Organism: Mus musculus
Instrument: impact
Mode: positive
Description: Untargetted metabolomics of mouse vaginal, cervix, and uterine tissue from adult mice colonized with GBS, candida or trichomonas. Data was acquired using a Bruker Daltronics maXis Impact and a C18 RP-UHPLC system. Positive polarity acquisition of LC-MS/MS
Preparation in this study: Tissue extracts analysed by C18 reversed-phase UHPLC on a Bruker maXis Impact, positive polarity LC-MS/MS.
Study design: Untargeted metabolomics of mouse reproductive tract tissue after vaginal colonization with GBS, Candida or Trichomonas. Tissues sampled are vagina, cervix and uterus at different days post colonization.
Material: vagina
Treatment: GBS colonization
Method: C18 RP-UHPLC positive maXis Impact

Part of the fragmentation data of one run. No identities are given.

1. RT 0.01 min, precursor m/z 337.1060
strong (>30%): 294.9203 308.9081 312.9297
medium (5-30%): 258.9010 269.9221 276.9076 288.8974 290.8994 295.9214 296.9192 297.9043 299.9062 310.9120 313.9286 314.9275 326.9169 331.2138 337.1064

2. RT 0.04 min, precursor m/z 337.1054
strong (>30%): 294.9174 312.9296
medium (5-30%): 242.9249 269.9173 276.9094 278.9003 290.8995 295.9174 296.9163 299.9042 300.9071 308.9081 309.9099 313.9303 314.9318 317.9350 331.2181 337.1048

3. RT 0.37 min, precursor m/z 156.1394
strong (>30%): 133.9796 142.9852
medium (5-30%): 60.9885 72.9872 78.9968 97.0072 103.9991 106.9651 106.9913 118.9217 124.9722 125.0013 134.9423 134.9843 143.9831 152.9543

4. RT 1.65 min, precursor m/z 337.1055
strong (>30%): 294.9191 308.9088 312.9300 337.1073
medium (5-30%): 258.8999 269.9222 276.9084 290.8961 295.9149 296.9207 297.9006 299.9142 300.8975 306.9076 309.9085 314.9264 331.2152

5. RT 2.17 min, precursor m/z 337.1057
strong (>30%): 294.9188 308.9080 312.9305
medium (5-30%): 258.8991 269.9196 272.8941 276.9078 290.8969 295.9193 296.9164 297.8985 299.9047 306.9023 310.9092 313.9290 314.9310 331.2191 337.1057

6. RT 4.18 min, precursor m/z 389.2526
strong (>30%): 389.2509
medium (5-30%): 290.8994 297.9991 299.9096 300.9043 318.9008 329.8927 336.9142 346.9006 354.9257 364.9119 368.8878 370.8772 373.9614 387.2348
weak (<5%): 262.9194 328.8921 382.9117

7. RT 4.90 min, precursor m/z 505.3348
strong (>30%): 505.3346
medium (5-30%): 329.8899 502.4592
weak (<5%): 330.3883 331.8812 360.3691 368.8720 428.8605

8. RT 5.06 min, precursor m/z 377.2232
strong (>30%): 377.2211
medium (5-30%): 308.9069 326.9107
weak (<5%): 375.2136

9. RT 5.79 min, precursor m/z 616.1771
strong (>30%): 557.1646 616.1772
medium (5-30%): 558.1671 614.1817
weak (<5%): 498.1518 540.0072 555.1680 556.1749 559.1677

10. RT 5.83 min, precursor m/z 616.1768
strong (>30%): 616.1772
medium (5-30%): 557.1644 558.1660 614.1827
weak (<5%): 498.1509 540.0081 555.1672 556.1766 559.1735

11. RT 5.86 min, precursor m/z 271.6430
strong (>30%): 104.1073 136.9305 154.9426 184.0748 190.9640 198.9679 216.9778
medium (5-30%): 112.9916 118.9204 124.9995 130.9991 149.0143 162.9469 163.0138 180.9583 210.9681 228.9799 269.9203

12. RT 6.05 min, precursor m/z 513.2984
strong (>30%): 104.1070 457.2322
medium (5-30%): 146.9827 184.0739 311.2580 458.2372
weak (<5%): 69.0718 86.0966 180.9579 240.1015 312.2595 413.2093 447.1841 476.2445 476.3145 477.3207 513.2963

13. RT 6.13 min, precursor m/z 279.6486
strong (>30%): 104.1080 125.0001 136.9315 154.9425 172.9530 184.0742 190.9631
medium (5-30%): 86.0956 98.9834 118.9219 131.0022 180.9588 181.0267 198.9695 210.9692 216.9785 228.9799 240.1023

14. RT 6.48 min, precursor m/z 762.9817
strong (>30%): 104.1072 184.0748 459.2480
medium (5-30%): 105.1110 313.2763 460.2561 478.3291 485.7777 496.3411 515.3156 515.8160 516.3168 518.3232 519.3237 762.9819
weak (<5%): 86.0970 486.2838 497.3451

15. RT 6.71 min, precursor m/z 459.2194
strong (>30%): 292.3005 459.2196
medium (5-30%): 136.9314 154.9414 172.9523 184.0729 190.9619 228.9802 310.3107 457.1588
weak (<5%): 155.0110 210.9675 311.2510 341.1755 359.1861 371.2328 390.2840 441.2061

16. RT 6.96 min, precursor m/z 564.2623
strong (>30%): 477.2296 495.2396
medium (5-30%): 184.0727 190.9630 210.9686 228.9782 246.9896 286.0009 341.3074 459.2202 459.7212 468.2263 468.7235 478.2337 496.2449 520.2736 534.2520 535.2574

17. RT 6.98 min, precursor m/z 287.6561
strong (>30%): 180.0807 181.0879
medium (5-30%): 136.9312 154.9427 172.9514 184.0775 188.9269 190.9635 213.9568 228.9816
weak (<5%): 95.0861 118.9211 168.0794 182.0856 192.9585 195.0915 210.9677 246.9958

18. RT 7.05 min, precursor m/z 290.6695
strong (>30%): 104.1077 112.9917 136.9314 154.9424 172.9516 184.0739 190.9626 216.9783 228.9823
medium (5-30%): 86.0988 125.0017 131.0032 149.0127 174.9883 180.9592 188.9262 198.9704 213.0038

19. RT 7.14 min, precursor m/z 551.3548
strong (>30%): 184.0739 551.3552
medium (5-30%): 104.1072 341.3076 367.3213 461.2650
weak (<5%): 86.0978 98.9847 125.0010 185.0776 207.9999 258.1126 342.3069 368.3254 462.2729 489.2803 532.3770 548.2966

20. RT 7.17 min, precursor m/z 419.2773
strong (>30%): 419.2768
medium (5-30%): 184.0744 293.1388 297.2799 339.2118 343.1978 361.2069
weak (<5%): 85.1009 104.1088 109.0984 264.2696 357.2308

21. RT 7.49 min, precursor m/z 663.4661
strong (>30%): 663.4658
medium (5-30%): 184.0735
weak (<5%): 86.0981 185.0756 204.0293 311.2953 368.3540 479.3427 504.2722 532.3282

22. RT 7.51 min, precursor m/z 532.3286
strong (>30%): 311.2955
medium (5-30%): 102.0918 312.2994 408.3460 532.3278
weak (<5%): 222.0419 313.3027 409.3484

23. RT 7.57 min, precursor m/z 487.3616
strong (>30%): 487.3613
weak (<5%): 148.9991 184.0752 311.3009 339.2925 340.2917 343.2001 380.2793 389.8634

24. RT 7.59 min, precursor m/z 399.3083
strong (>30%): 399.3087
medium (5-30%): 337.2050
weak (<5%): 124.9992 163.0156 172.9509 184.0744 198.9729 216.9823 258.0374 311.1921 319.1889 331.2221 335.1868 338.2086 339.2214 343.1954 355.2168 357.2305

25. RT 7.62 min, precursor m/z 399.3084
strong (>30%): 399.3090
medium (5-30%): 337.2065
weak (<5%): 86.0985 124.9994 154.9432 163.0172 175.0169 216.9812 217.1049 311.1923 311.2945 319.1981 329.2000 331.2187 338.2086 339.2225 343.2002 355.2170

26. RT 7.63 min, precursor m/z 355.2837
strong (>30%): 303.1858 355.2821
medium (5-30%): 184.0710 285.1742 304.1848 317.1769 335.1884
weak (<5%): 86.0962 125.0014 217.0796 286.1794 307.1848 321.1897

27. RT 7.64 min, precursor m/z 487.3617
strong (>30%): 487.3603
weak (<5%): 148.9985 180.9545 184.0761 317.1797 335.1872 337.2045 340.2951 371.2678 465.1497

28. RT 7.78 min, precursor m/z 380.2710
strong (>30%): 311.1901 329.2001
medium (5-30%): 154.9414 172.9538 293.1808 312.1944 330.2058 343.1968 361.2073
weak (<5%): 145.1044 190.9617 246.9851 308.9104 337.2057

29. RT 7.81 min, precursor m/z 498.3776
strong (>30%): 184.0746 362.2596 371.2677 371.7697 380.2713
medium (5-30%): 104.1056 198.9687 216.9786 248.1441 258.0423 264.2707 323.3546 362.7610 372.2696 380.7728 389.2737 436.2180 478.3302

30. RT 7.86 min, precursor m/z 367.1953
strong (>30%): 367.1953
medium (5-30%): 227.0602 267.0897
weak (<5%): 97.9682 98.9751 115.9798 123.0112 141.0232 151.0445 151.9985 155.0377 205.0415 209.0484 215.0583 228.0679 237.0793 249.0833 255.0895

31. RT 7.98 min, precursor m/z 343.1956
strong (>30%): 343.1950
weak (<5%): 123.0112 141.0236 148.0040 155.0381 165.0079 171.0336 184.0728 189.0407 201.0442 203.0608 211.0656 229.0748 241.0769 263.0981 265.1457 321.2300 337.2068

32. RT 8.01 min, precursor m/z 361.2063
strong (>30%): 337.2067
medium (5-30%): 319.1938 320.1973 338.2091 339.2171 355.2199
weak (<5%): 341.2143 356.2223 357.2328

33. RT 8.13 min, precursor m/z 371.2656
strong (>30%): 311.2950
medium (5-30%): 136.9323 162.9499 172.9530 180.9568 184.0746 198.9689 216.9788 258.0410 264.2685 311.2545 312.2990 362.2622 369.2117 369.3009 371.2652
weak (<5%): 154.9420 240.0274

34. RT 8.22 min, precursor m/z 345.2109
strong (>30%): 345.2097
medium (5-30%): 184.0721 231.0899 243.0890 264.2733 265.1072 283.1221
weak (<5%): 110.9737 124.9988 128.9859 146.9980

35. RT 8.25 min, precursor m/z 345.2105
strong (>30%): 345.2108
medium (5-30%): 184.0729 283.1229
weak (<5%): 81.0701 110.9771 128.9863 146.9992 213.0798 231.0903 264.2751 265.1126

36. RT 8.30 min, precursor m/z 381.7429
strong (>30%): 313.2079 331.2162
medium (5-30%): 295.1929 314.2056 331.1646 332.2172 333.2228 349.2339 350.2345

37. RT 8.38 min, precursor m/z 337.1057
strong (>30%): 331.2155
medium (5-30%): 295.1905 313.2073 314.2050 332.2144 337.1071

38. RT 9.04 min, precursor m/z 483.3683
strong (>30%): 480.5506 481.5555 483.3651
medium (5-30%): 184.0733 481.2559

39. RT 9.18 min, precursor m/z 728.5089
strong (>30%): 184.0742 728.5027
medium (5-30%): 146.9828 523.4731 545.4536 669.4499
weak (<5%): 86.0958 185.0769 337.2733 339.2917 524.4786 546.4540 585.5269 666.4828 670.4498

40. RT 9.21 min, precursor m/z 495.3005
strong (>30%): 495.3004
weak (<5%): 158.9659 184.0746 270.3127 492.5478 493.5526

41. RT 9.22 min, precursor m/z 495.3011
strong (>30%): 495.3007
weak (<5%): 158.9649 184.0740 492.5530 493.5466

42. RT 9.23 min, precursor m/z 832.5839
strong (>30%): 146.9826 184.0738 647.5018 649.5168 650.5187 771.4946 773.5070 774.5103 830.5668 832.5814
medium (5-30%): 86.0970 164.9933 625.5180 627.5348 648.5054 651.5262 772.4925 775.5110

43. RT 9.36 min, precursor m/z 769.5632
strong (>30%): 184.0743
medium (5-30%): 86.0981 146.9830 599.5029 627.5370 628.5366 707.4976 723.4926 756.5532 766.5737
weak (<5%): 185.0763 551.5018 577.5198 697.4783 709.5164 724.4952 754.5312 757.5554

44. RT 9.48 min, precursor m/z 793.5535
strong (>30%): 146.9826 184.0743
medium (5-30%): 164.0108 185.0783 599.5020 605.5468 621.4866 649.5202 650.5165 651.5330 653.5557 723.4954 747.4891 780.5509 782.5681 790.5612 791.5380 791.5759

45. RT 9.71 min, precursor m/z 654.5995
strong (>30%): 269.2491 283.2628 297.2791 311.2968 654.6064
medium (5-30%): 255.2295 270.2555 284.2660 295.2676 298.2824 312.2974 370.3303 398.3549
weak (<5%): 652.4588

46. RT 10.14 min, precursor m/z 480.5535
strong (>30%): 480.5512
weak (<5%): 240.9183

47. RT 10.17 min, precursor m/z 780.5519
strong (>30%): 146.9820 184.0743 597.4849 721.4766 780.5488
medium (5-30%): 86.0972 164.9935 575.5018 576.5038 577.5198 578.5234 598.4866 599.5004 600.5015 722.4809 723.4956 724.4962 777.5262

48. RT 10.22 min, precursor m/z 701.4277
strong (>30%): 701.4315
medium (5-30%): 146.9827 158.9626 184.0727 226.9517 641.4138 699.5115
weak (<5%): 90.9758 362.9240 495.4476 496.4400 517.4333 698.1292 698.4415 698.4802 698.9944 699.4662

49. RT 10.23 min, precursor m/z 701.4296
strong (>30%): 184.0750 226.9533 701.4321
medium (5-30%): 146.9835 158.9657 495.4419 517.4253 641.4075 698.4848 698.9888 699.5189
weak (<5%): 294.9386 697.8029 699.4468

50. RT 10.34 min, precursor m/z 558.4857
strong (>30%): 558.4835
medium (5-30%): 90.9782 158.9673 216.9205 226.9494 308.9121

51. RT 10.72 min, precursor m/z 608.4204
strong (>30%): 608.4200
medium (5-30%): 129.9870 158.9657 226.9504 255.2284 265.9631 283.2632 311.2923 539.4476 605.4318
weak (<5%): 90.9788 184.0765 197.9751 606.5280

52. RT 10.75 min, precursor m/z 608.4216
strong (>30%): 608.4207
medium (5-30%): 129.9884 158.9625 200.9529 226.9527 265.9627 283.2643
weak (<5%): 90.9774 197.9772 255.2254 311.2866 540.4514 605.5339

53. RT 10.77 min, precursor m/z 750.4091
strong (>30%): 709.3798 710.3847 711.3814
medium (5-30%): 712.3828
weak (<5%): 184.0740 226.9514 361.2767 385.2727 693.3513 713.3878

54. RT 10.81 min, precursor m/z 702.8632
strong (>30%): 184.0750 226.9522 645.3679
medium (5-30%): 146.9834 158.9646 294.9364 362.9315 430.9167 646.3694 677.7922
weak (<5%): 90.9737 647.3619 677.4547 699.4738 700.4809 700.7072

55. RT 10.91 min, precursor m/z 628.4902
strong (>30%): 560.5020 561.5067
medium (5-30%): 255.2329 283.2646 284.2686 311.2921 370.3347 562.5085 626.5737
weak (<5%): 158.9646 342.3005 371.3389 398.3591

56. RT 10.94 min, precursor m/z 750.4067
strong (>30%): 709.3806 710.3861 711.3786
medium (5-30%): 385.2731 712.3827
weak (<5%): 121.1005 184.0752 226.9502 279.2683 364.2626 386.2784 607.5109 713.3856 747.4955 750.4066

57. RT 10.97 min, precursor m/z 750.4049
strong (>30%): 385.2737 709.3802 710.3818 711.3790
medium (5-30%): 119.0855 184.0734 226.9530 279.2706 364.2614 386.2757 607.5075 712.3862 747.5054
weak (<5%): 361.2719 385.2199 608.5123 693.3475 711.3154

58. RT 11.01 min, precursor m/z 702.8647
strong (>30%): 226.9532
medium (5-30%): 90.9757 158.9652 184.0744 294.9372 362.9290 631.4083 632.4199
weak (<5%): 227.9551 228.9568 430.9086 633.4222

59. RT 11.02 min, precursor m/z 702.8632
strong (>30%): 226.9521
medium (5-30%): 90.9762 158.9657 184.0728 227.9565 294.9364 362.9289 631.4152
weak (<5%): 146.9851 430.9197 632.4218

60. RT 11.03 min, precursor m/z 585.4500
strong (>30%): 585.4493
medium (5-30%): 158.9650 226.9531 243.9404 520.3425 583.4421
weak (<5%): 90.9764 107.9676 257.1554 511.3770 529.3812

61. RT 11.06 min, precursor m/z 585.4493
strong (>30%): 585.4507
medium (5-30%): 158.9638 226.9512 243.9423 520.3431
weak (<5%): 511.3808 529.3867 583.4435

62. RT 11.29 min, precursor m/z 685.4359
strong (>30%): 685.4359
weak (<5%): 311.2932

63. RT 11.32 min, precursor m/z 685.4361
strong (>30%): 685.4362

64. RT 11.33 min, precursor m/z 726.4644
strong (>30%): 685.4364 686.4401
medium (5-30%): 687.4441

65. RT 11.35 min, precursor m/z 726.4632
strong (>30%): 685.4363 686.4392
medium (5-30%): 687.4426

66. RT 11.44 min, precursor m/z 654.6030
strong (>30%): 269.2484 283.2634 297.2790 311.2938 654.6053
medium (5-30%): 158.9654 226.9523 255.2340 270.2527 284.2661 298.2805 312.3001 370.3367
weak (<5%): 107.9693 243.9388 285.2706 398.3643 652.5880

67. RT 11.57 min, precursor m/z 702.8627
strong (>30%): 226.9521
medium (5-30%): 158.9640 184.0732 362.9257
weak (<5%): 90.9770 227.9545 265.9597 294.9400 430.9146

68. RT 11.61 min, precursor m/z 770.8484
strong (>30%): 226.9519
medium (5-30%): 120.9662 158.9655 164.0094 184.0753 265.9645 294.9370 362.9280 385.2761 430.9142 626.5259 629.4888 630.4929 727.4685 728.4655
weak (<5%): 97.1015 279.2671 487.2194

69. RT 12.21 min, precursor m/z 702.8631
strong (>30%): 184.0740 226.9515 288.9217
medium (5-30%): 90.9779 146.9823 158.9642 220.9354 339.2878 350.8920 362.9209 418.8833
weak (<5%): 540.7894
